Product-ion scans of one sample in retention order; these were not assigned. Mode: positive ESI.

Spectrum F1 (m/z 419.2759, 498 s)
(171.0633 45),(293.1359 120),(294.1407 34),(297.2776 309),(298.2818 197),(299.2828 38),(333.1681 65),(419.2750 1000)

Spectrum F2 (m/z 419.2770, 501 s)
(127.0369 21),(292.1339 17),(293.1358 60),(294.1388 22),(297.2142 16),(297.2773 110),(298.2808 45),(333.1626 17),(419.2758 1000)

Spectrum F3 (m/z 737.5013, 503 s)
(736.3582 23),(737.5007 1000)

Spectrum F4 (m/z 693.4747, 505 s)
(692.5375 10),(693.4751 1000)

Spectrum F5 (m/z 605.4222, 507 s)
(603.8860 8),(605.4231 1000)

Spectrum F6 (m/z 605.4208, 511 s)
(605.4195 1000)

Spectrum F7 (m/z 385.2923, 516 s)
(297.2787 516),(298.2807 94),(299.2831 8),(324.3286 12),(385.2917 1000)

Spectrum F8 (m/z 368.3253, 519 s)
(113.0705 1000),(309.2771 335),(310.2827 288),(324.3264 559),(325.3295 254)

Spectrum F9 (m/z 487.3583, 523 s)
(133.0868 55),(296.3329 105),(311.2927 173),(487.3589 1000)

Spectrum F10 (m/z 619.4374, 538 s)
(619.2938 21),(619.4368 1000)

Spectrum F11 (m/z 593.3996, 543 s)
(111.0414 46),(142.0612 33),(171.0607 36),(199.0959 78),(215.0900 47),(287.1441 43),(593.3986 1000)

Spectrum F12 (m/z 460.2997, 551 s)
(144.0782 89),(377.2129 91),(460.2999 1000)

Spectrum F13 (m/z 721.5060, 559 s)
(721.5053 1000)

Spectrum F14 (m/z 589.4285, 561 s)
(589.4281 1000)

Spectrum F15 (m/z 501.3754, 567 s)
(501.3745 1000)

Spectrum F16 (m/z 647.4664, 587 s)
(144.0738 46),(647.4684 1000)

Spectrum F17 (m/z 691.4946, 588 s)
(309.2814 25),(691.4932 1000)

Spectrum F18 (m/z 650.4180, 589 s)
(133.0844 81),(166.0890 54),(333.1854 68),(647.4686 863),(648.4741 788),(650.4184 1000)

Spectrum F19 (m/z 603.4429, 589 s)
(601.3839 21),(603.4439 1000)

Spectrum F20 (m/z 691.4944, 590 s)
(691.4945 1000)

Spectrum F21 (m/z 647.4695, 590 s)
(133.0883 25),(647.4697 1000)

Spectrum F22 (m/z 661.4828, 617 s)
(661.4828 1000)

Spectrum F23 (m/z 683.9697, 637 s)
(133.0882 1000),(144.0770 992),(161.1173 458),(166.0934 435),(177.1123 964),(188.0999 458),(210.1200 573),(377.2147 553),(421.2444 715)

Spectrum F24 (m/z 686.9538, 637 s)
(144.0748 41),(166.0905 52),(177.1117 53),(188.0999 49),(333.1911 79),(686.9512 1000)

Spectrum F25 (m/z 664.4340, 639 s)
(144.0792 112),(177.1146 159),(283.2619 85),(309.2846 130),(664.4354 1000)

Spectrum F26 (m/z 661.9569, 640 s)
(102.0677 492),(133.0865 820),(134.0898 248),(144.0766 688),(166.0905 419),(177.1153 647),(188.1045 248),(221.1393 298),(377.2123 371),(507.2685 292),(659.4678 1000)

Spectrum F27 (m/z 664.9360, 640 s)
(133.0859 100),(144.0764 168),(210.1248 75),(283.2610 56),(309.2751 135),(664.9366 1000)

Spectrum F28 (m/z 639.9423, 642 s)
(133.0864 760),(144.0757 963),(166.0900 501),(177.1099 1000),(188.1004 599),(210.1132 290),(222.1392 229),(311.2964 229),(333.1904 314),(377.2105 745),(463.2593 261),(613.3322 257)

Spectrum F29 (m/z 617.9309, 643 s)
(102.0669 93),(133.0872 311),(144.0773 352),(146.0945 103),(166.0878 105),(177.1126 297),(221.1352 110),(331.1748 86),(377.2141 162),(421.2412 146),(613.3395 93),(615.4426 1000)

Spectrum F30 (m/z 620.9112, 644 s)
(144.0791 52),(166.0884 72),(177.1132 65),(188.1026 76),(232.1257 49),(333.1916 79),(620.9110 1000)

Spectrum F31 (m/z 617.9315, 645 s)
(133.0864 447),(144.0759 527),(177.1131 459),(188.1024 263),(421.2402 225),(615.4425 1000)

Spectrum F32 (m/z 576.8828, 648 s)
(133.0843 175),(144.0784 149),(166.0898 119),(177.1095 153),(576.8806 1000)

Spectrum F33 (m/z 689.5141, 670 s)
(309.2790 36),(689.5157 1000)

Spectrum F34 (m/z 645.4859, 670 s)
(645.4883 1000)

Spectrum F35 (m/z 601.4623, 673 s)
(601.4622 1000)

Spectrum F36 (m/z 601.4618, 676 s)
(599.4355 83),(601.4622 1000)

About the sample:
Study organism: Homo sapiens
MS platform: maXis
Sample: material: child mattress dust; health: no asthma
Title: Mattress Dust
Keywords: asthma
